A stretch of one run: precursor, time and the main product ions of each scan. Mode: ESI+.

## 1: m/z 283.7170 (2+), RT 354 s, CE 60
m/z, Intensity
114.0913, 100.0
96.0806, 18.3
69.0698, 12.8
79.0541, 10.0
113.1071, 6.8
209.1646, 6.5
322.2487, 4.9
453.3429, 4.3

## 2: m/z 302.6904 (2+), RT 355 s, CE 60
m/z, Intensity
302.6909, 100.0
96.0807, 14.6
293.6851, 10.2
69.0698, 7.3
56.9649, 5.9
237.1436, 5.7
91.4489, 4.8
228.1385, 3.4
180.6016, 3.2
79.0541, 3.2
170.0487, 3.2
55.0544, 3.0
188.0594, 2.8
294.1859, 2.8
214.6329, 2.6
265.1221, 2.4
266.6685, 2.3
360.1951, 2.3
137.0597, 2.2
283.1335, 2.0
262.1687, 2.0
253.1641, 1.9
91.0541, 1.9
142.0702, 1.6
378.2065, 1.6
228.6394, 1.6
215.6403, 1.5
205.6270, 1.5

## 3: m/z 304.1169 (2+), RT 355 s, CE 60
m/z, Intensity
273.1170, 100.0
112.9908, 64.7
98.9753, 52.4
131.0015, 44.7
56.9649, 40.7
295.1125, 28.7
67.0541, 22.8
93.0698, 16.5
264.1128, 15.7
79.0541, 14.2
273.6190, 13.7
116.9860, 13.3
81.0698, 13.2
190.0486, 12.5
173.0123, 12.3
55.0543, 11.6
193.0383, 11.4
204.0466, 11.0
149.0119, 10.7
91.0543, 10.5
178.0493, 9.7
337.0803, 9.6
145.0177, 9.5
245.0858, 9.3
85.0284, 9.0
107.0853, 7.7
84.9596, 7.6
109.1013, 6.9

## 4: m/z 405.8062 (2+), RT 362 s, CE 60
m/z, Intensity
114.0913, 100.0
96.0806, 18.9
69.0698, 15.0
79.0541, 10.7
209.1648, 6.4
228.1592, 5.8
113.1071, 5.6
115.0946, 4.9
566.4278, 4.4

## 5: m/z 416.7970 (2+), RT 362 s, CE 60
m/z, Intensity
114.0913, 100.0
408.2849, 24.2
351.7424, 23.0
79.0541, 22.5
93.0698, 22.4
416.7972, 22.3
96.0807, 18.8
69.0698, 17.7
121.1011, 14.7
360.2549, 12.4
408.7858, 10.7
352.2442, 8.0
606.4200, 7.5
149.0961, 7.1
91.0541, 6.9
407.7928, 6.1
295.2001, 6.0
105.0444, 5.3
571.3824, 5.2
115.0947, 5.1
719.5011, 4.9
228.1596, 4.8
588.4127, 4.7
119.0854, 4.5
360.7566, 4.5
227.1754, 4.5
95.0491, 4.2
167.1065, 4.2

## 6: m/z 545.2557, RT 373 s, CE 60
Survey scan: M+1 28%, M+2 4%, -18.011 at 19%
m/z, Intensity
545.2570, 100.0
363.1252, 2.1
321.1179, 0.6
303.1034, 0.6
159.0630, 0.5

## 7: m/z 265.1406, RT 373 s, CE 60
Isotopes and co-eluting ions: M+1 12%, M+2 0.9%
m/z, Intensity
265.1409, 100.0
115.0538, 1.8
117.0697, 1.7
91.0541, 1.7
145.0647, 1.6
173.0595, 1.3
119.0855, 1.3
155.0602, 1.1
121.0284, 1.0
105.0698, 1.0
93.0699, 0.9
79.0545, 0.9
128.0622, 0.8
56.9649, 0.7
147.0436, 0.7
121.1005, 0.7
107.0857, 0.6
116.0621, 0.6
84.9595, 0.6
159.0803, 0.6
262.1483, 0.6
90.0135, 0.5
98.9751, 0.5
121.1333, 0.5
95.0491, 0.5

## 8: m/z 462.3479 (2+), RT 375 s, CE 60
m/z, Intensity
114.0913, 100.0
96.0806, 21.4
69.0698, 14.9
79.0541, 11.3
209.1647, 8.4
228.1592, 8.2
113.1071, 7.1
115.0946, 5.4
227.1750, 4.6
565.4425, 4.3
566.4304, 4.2

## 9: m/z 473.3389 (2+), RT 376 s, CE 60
m/z, Intensity
114.0913, 100.0
473.3391, 38.1
416.7974, 20.5
408.2847, 20.5
464.8280, 20.2
96.0807, 19.4
79.0542, 17.7
69.0698, 15.6
351.7422, 13.2
417.2986, 9.2
464.3344, 8.6
719.5053, 8.1
465.3289, 8.0
408.7850, 7.8
606.4213, 6.7
227.1759, 5.9
228.1593, 5.7
113.1072, 5.6
701.4986, 5.4
115.0946, 5.2
407.7939, 4.7
588.4106, 4.2
97.0650, 4.1

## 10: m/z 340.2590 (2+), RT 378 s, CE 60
m/z, Intensity
114.0912, 100.0
96.0806, 18.0
69.0697, 13.3
79.0541, 9.8
113.1071, 6.6
209.1646, 6.5
115.0945, 4.5

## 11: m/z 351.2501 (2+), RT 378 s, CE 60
m/z, Intensity
114.0913, 100.0
588.4096, 15.8
96.0806, 15.5
69.0698, 13.7
351.2484, 10.9
79.0541, 10.4
342.2449, 10.1
342.7428, 6.6
285.7029, 5.7
589.4120, 5.1
475.3252, 4.8
115.0946, 4.7
209.1646, 4.6

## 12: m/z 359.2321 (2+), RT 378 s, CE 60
m/z, Intensity
359.2328, 100.0
96.0807, 18.3
69.0698, 10.7
56.9649, 5.0
237.1432, 4.5
228.1378, 4.3
293.6856, 4.1
79.0541, 4.0
350.2275, 4.0
114.0913, 4.0
170.0486, 4.0
180.6011, 3.4
188.0591, 2.8
189.6067, 2.6
265.1219, 2.4
55.0543, 2.2
283.1326, 2.0
142.0699, 1.9
275.6746, 1.8
113.1071, 1.7
214.6321, 1.7
266.6695, 1.7
166.1590, 1.6
350.7290, 1.6
89.8076, 1.5
219.1329, 1.4
236.6514, 1.4
378.2044, 1.3

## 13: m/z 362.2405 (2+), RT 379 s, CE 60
m/z, Intensity
701.4932, 100.0
362.2411, 42.5
702.4970, 36.2
114.0913, 7.1
91.4500, 5.8

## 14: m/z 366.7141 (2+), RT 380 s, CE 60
m/z, Intensity
114.0913, 100.0
96.0807, 79.4
69.0698, 44.6
358.2130, 36.3
366.7192, 28.5
79.0542, 23.2
301.6704, 20.2
316.6781, 17.0
240.1196, 15.5
317.1782, 14.6
213.0326, 14.5
254.1346, 14.5
310.6765, 14.1
302.6609, 14.1
186.0208, 12.4
113.1074, 10.5
247.1268, 10.4
245.1305, 10.3
260.1359, 10.3
67.0543, 10.0
299.1044, 9.8
357.7142, 9.5
55.0544, 9.3
281.0955, 8.9
323.6844, 8.8
253.1261, 8.7
209.1653, 8.6
197.5933, 7.9

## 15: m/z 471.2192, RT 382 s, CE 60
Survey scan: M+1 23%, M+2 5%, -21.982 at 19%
m/z, Intensity
471.2198, 100.0
386.1543, 3.4
91.0541, 0.8

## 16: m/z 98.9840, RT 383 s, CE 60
m/z, Intensity
98.9841, 100.0
80.9734, 2.1
62.9630, 0.6

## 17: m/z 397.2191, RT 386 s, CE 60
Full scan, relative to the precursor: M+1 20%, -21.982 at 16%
m/z, Intensity
397.2191, 100.0
109.0283, 1.7
105.0700, 1.5
93.0698, 1.1
91.0540, 1.0
79.0541, 1.0
81.0333, 0.9
81.0697, 0.9
121.0647, 0.8
109.0646, 0.7
199.1117, 0.7
217.1216, 0.7
107.0851, 0.6
127.0385, 0.6
67.0542, 0.6
147.1167, 0.5
95.0490, 0.5
69.0698, 0.5

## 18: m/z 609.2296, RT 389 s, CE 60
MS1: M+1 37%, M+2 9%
m/z, Intensity
609.2344, 100.0
412.1488, 83.3
413.1543, 18.2
394.1389, 11.1
397.1230, 9.4
382.1376, 7.7
383.1462, 4.9
579.2159, 4.5
395.1408, 3.9

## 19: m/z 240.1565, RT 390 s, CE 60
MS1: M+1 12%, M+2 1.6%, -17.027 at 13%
m/z, Intensity
240.1567, 100.0
58.0654, 16.4
93.0699, 10.8
236.0138, 8.6
91.0546, 8.3
107.0859, 7.7
212.2200, 6.8
65.0386, 5.7
51.0242, 4.9

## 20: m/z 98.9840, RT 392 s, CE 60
m/z, Intensity
98.9841, 100.0
80.9735, 2.1
62.9630, 0.7

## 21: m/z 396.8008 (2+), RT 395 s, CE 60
m/z, Intensity
114.0912, 100.0
96.0806, 21.4
69.0697, 15.0
79.0541, 10.3
209.1646, 7.7
113.1071, 7.3
115.0945, 5.0

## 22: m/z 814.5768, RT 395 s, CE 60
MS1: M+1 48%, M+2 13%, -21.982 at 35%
m/z, Intensity
814.5773, 100.0
796.5626, 0.9

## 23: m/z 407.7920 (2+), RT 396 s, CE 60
m/z, Intensity
114.0913, 100.0
407.7906, 18.5
96.0807, 16.7
69.0698, 15.5
398.7866, 15.0
342.2448, 12.0
79.0541, 11.5
701.4943, 9.0
399.2875, 7.3
588.4120, 6.4
342.7450, 5.8
209.1647, 4.6
115.0946, 4.1

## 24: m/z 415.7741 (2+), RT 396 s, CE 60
m/z, Intensity
415.7747, 100.0
96.0807, 21.2
69.0698, 10.8
114.0913, 8.0
79.0541, 4.5
237.1433, 4.2
170.0487, 3.9
293.6855, 3.6
228.1383, 3.6
188.0592, 3.1
265.1219, 3.1
180.6015, 2.8
113.1072, 2.7
283.1322, 2.7
360.1949, 2.6
209.1647, 1.9
350.2273, 1.9
378.2063, 1.9
275.6748, 1.5
294.1871, 1.5
377.2222, 1.5
282.1491, 1.5
264.1385, 1.5
189.6053, 1.4
214.6325, 1.3
236.6520, 1.3
406.7707, 1.3
168.0329, 1.3

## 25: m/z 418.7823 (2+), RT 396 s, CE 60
m/z, Intensity
418.7830, 100.0
814.5771, 28.0
114.0912, 25.9
815.5788, 11.3
96.0806, 5.9
69.0698, 3.4
209.1649, 2.3
79.0541, 2.2
816.5760, 1.6
113.1070, 1.6
104.6950, 1.4
796.5649, 1.3
387.7963, 1.2

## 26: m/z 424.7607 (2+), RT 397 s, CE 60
m/z, Intensity
114.0913, 100.0
424.7610, 58.7
415.7565, 36.3
96.0807, 23.6
69.0698, 18.1
416.2576, 16.0
79.0540, 13.5
359.2134, 13.2
158.0110, 9.1
416.7518, 7.1
115.0945, 5.6
302.6716, 5.5
174.0059, 5.4
209.1648, 5.4
142.0163, 5.2
116.9845, 5.1
359.7145, 4.7
188.0211, 4.6
143.9955, 4.1

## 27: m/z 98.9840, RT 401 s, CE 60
m/z, Intensity
98.9841, 100.0
80.9734, 2.0
62.9629, 0.8

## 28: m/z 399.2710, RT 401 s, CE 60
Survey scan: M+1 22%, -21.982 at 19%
m/z, Intensity
399.2716, 100.0
99.8171, 1.6
91.4497, 1.6
323.2426, 0.5
105.0695, 0.5

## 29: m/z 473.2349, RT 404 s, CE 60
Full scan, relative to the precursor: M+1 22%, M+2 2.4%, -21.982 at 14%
m/z, Intensity
473.2355, 100.0
67.0541, 0.8
56.9649, 0.7
91.0540, 0.6
108.8863, 0.5

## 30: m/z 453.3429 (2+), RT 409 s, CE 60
m/z, Intensity
114.0911, 100.0
96.0806, 23.4
69.0697, 13.8
209.1645, 10.0
79.0540, 9.8
113.1071, 8.6
115.0945, 5.2
228.1589, 5.0

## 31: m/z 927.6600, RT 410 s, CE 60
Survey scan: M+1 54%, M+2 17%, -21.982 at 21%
m/z, Intensity
927.6609, 100.0
103.0676, 3.3
103.0756, 3.0
909.6481, 1.1
910.6515, 0.6

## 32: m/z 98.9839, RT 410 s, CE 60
m/z, Intensity
98.9841, 100.0
80.9735, 2.0
62.9630, 0.7

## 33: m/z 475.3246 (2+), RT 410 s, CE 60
m/z, Intensity
475.3250, 100.0
927.6608, 14.6
928.6634, 7.9
114.0913, 7.1
93.0698, 3.6
149.0959, 3.1
79.0541, 2.6
96.0806, 1.6
909.6548, 1.3
121.1011, 1.3
118.8302, 1.1
91.0539, 1.1
69.0697, 1.0
929.6650, 0.9
118.8930, 0.8
209.1644, 0.8
910.6562, 0.8
91.4495, 0.8
111.0441, 0.7
105.0447, 0.6

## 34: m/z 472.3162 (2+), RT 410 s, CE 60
m/z, Intensity
472.3168, 100.0
96.0807, 19.2
114.0913, 12.8
69.0698, 9.3
79.0541, 4.8
170.0487, 4.1
188.0591, 3.8
283.1327, 3.5
237.1431, 3.5
293.6853, 3.2
265.1219, 2.9
113.1072, 2.9
228.1377, 2.8
360.1947, 2.4
209.1652, 2.4
378.2048, 2.3
236.6518, 1.9
377.2229, 1.9
180.6014, 1.9
282.1487, 1.6
275.6748, 1.6
91.4497, 1.4
463.3105, 1.4
264.1376, 1.3
168.0327, 1.2
491.2909, 1.2
81.0572, 1.1
118.0780, 1.1

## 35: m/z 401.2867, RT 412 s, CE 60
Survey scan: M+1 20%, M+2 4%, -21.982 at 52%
m/z, Intensity
401.2870, 100.0
330.1101, 1.6
93.0697, 1.3
315.0862, 1.3
79.0541, 1.2
208.0522, 1.1
152.0618, 0.9
167.0701, 0.9
91.0541, 0.8
81.0696, 0.8
156.0569, 0.6
259.1562, 0.5
236.0471, 0.5
121.1009, 0.5

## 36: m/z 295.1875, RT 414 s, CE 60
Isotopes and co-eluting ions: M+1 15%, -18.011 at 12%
m/z, Intensity
295.1880, 100.0
81.0697, 3.6
85.0282, 3.5
91.0542, 3.1
95.0854, 3.1
79.0540, 2.8
105.0696, 2.6
84.9596, 2.5
95.0490, 2.4
109.1009, 2.2
57.0335, 2.1
69.0335, 2.1
56.9650, 2.0
97.0284, 1.9
121.1012, 1.8
93.0701, 1.7
67.0539, 1.6
73.0284, 1.5
85.1008, 1.3
149.0114, 1.2
122.0603, 1.2
77.0560, 1.1
53.0389, 1.0

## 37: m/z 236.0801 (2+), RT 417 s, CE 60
m/z, Intensity
98.9751, 100.0
104.0704, 71.3
79.0542, 60.9
93.0698, 50.6
56.0497, 35.0
105.0452, 33.5
204.1080, 32.1
116.9859, 31.4
95.0492, 30.1
121.1014, 28.9
91.0543, 28.9
105.0730, 25.1
133.1042, 21.9
398.3301, 17.6
445.1013, 16.0
91.4503, 14.7
323.0666, 14.2
119.5889, 13.8
304.7894, 13.7
91.4455, 13.6
107.0860, 13.2
129.9941, 13.1
140.4747, 12.8
56.9650, 12.5
106.0745, 12.5
78.2018, 12.1
104.0114, 11.1
63.5372, 9.5

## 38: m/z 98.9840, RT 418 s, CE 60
m/z, Intensity
98.9841, 100.0
80.9735, 2.2
62.9630, 0.7

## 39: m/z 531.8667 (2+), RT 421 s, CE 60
m/z, Intensity
531.8671, 100.0
1040.7440, 11.8
1041.7474, 8.1
114.0913, 2.4
1022.7333, 1.9
1042.7482, 1.3
1023.7338, 1.2
96.0808, 0.8
132.9653, 0.7

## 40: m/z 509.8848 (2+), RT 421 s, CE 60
m/z, Intensity
114.0913, 100.0
96.0807, 25.4
209.1647, 13.5
113.1072, 10.0
79.0541, 10.0
228.1592, 7.9
115.0945, 4.6
226.1911, 4.4
322.2480, 4.3

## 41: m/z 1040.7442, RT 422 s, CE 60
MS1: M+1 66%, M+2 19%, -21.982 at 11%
m/z, Intensity
1040.7446, 100.0
260.1796, 1.2
260.3047, 1.0
1022.7358, 0.8
1038.7306, 0.6
1023.7474, 0.5

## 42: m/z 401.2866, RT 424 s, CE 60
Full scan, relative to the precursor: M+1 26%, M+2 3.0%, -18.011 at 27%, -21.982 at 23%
m/z, Intensity
401.2870, 100.0
114.0913, 1.3
91.0540, 1.2
93.0698, 1.2
121.0286, 1.0
105.0701, 1.0
119.0850, 0.9
95.0852, 0.9
71.0078, 0.7
171.1931, 0.7
57.0319, 0.6

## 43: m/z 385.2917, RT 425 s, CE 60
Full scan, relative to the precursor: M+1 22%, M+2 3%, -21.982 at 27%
m/z, Intensity
385.2923, 100.0
96.3223, 1.9

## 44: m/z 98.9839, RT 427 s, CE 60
m/z, Intensity
98.9841, 100.0
80.9734, 2.0
62.9630, 0.6

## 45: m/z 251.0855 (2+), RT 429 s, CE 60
m/z, Intensity
69.0698, 100.0
98.9752, 85.4
110.9752, 51.1
249.0280, 48.9
128.9858, 34.0
56.9649, 28.4
231.0174, 24.4
116.9858, 24.0
170.9964, 18.6
81.0698, 16.8
123.1167, 15.1
151.1116, 14.7
143.0016, 9.3
146.9964, 7.9
189.0068, 7.6
291.0381, 7.0
84.9596, 5.4
67.0541, 4.4
182.9960, 4.4
201.0072, 4.1

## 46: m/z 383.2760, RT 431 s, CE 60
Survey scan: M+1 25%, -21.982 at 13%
m/z, Intensity
383.2767, 100.0
105.0699, 1.4
353.2664, 1.3
81.0700, 0.7
365.2682, 0.6
280.2713, 0.5

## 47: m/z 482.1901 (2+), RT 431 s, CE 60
m/z, Intensity
73.0283, 100.0
98.9753, 98.2
85.0283, 68.7
97.0284, 50.3
110.9752, 41.8
69.0335, 39.0
69.0698, 38.6
116.9858, 30.5
128.9857, 29.3
143.0016, 27.6
123.1167, 27.4
158.9964, 27.0
151.1118, 25.7
115.0389, 23.7
249.0280, 21.9
133.0495, 20.1
84.9596, 19.5
219.0176, 18.4
81.0698, 17.2
127.0387, 16.6
124.9908, 16.5
161.0121, 12.9
145.0495, 11.7
333.0500, 11.6
170.9963, 11.2
124.1199, 10.9
185.0123, 10.7
201.0076, 9.9

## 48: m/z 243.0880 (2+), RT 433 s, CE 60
m/z, Intensity
93.0698, 100.0
79.0541, 83.6
112.9909, 77.8
98.9752, 69.2
131.0014, 57.9
173.0118, 44.1
56.9649, 38.8
91.0544, 33.3
105.0447, 30.4
149.0956, 23.9
95.0493, 23.6
116.9857, 22.5
149.0119, 22.3
121.1012, 20.0
81.0699, 18.2
191.0231, 16.3
110.9753, 14.6
107.0853, 14.5
69.0699, 12.1
337.0799, 10.6
158.9965, 10.5
237.0290, 10.4
77.0385, 10.0
219.0185, 9.7
67.0543, 8.8
105.0699, 8.6
281.0555, 8.3
249.0285, 7.7

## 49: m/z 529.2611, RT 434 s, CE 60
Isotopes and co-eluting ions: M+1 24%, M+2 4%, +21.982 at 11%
m/z, Intensity
529.2641, 100.0
79.0542, 1.1
367.1512, 1.0
93.0701, 1.0
91.0542, 0.9
67.0543, 0.9
103.0544, 0.7
196.1210, 0.7
81.0699, 0.7
88.0839, 0.7
255.8317, 0.7
66.9614, 0.5

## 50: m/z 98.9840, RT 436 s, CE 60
m/z, Intensity
98.9841, 100.0
80.9734, 1.9
62.9631, 0.6

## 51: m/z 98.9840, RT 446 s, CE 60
m/z, Intensity
98.9841, 100.0
80.9734, 2.2
62.9629, 0.6

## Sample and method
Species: Quercus ilex
Mass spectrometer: Thermo Q Exactive Orbitrap
Study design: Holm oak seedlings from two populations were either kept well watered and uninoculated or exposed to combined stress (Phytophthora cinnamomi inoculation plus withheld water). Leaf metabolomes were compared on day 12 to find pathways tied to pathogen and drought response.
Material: leaf
Time: day 12
Treatment: control (watered, not inoculated)
Method: positive mode
Sample: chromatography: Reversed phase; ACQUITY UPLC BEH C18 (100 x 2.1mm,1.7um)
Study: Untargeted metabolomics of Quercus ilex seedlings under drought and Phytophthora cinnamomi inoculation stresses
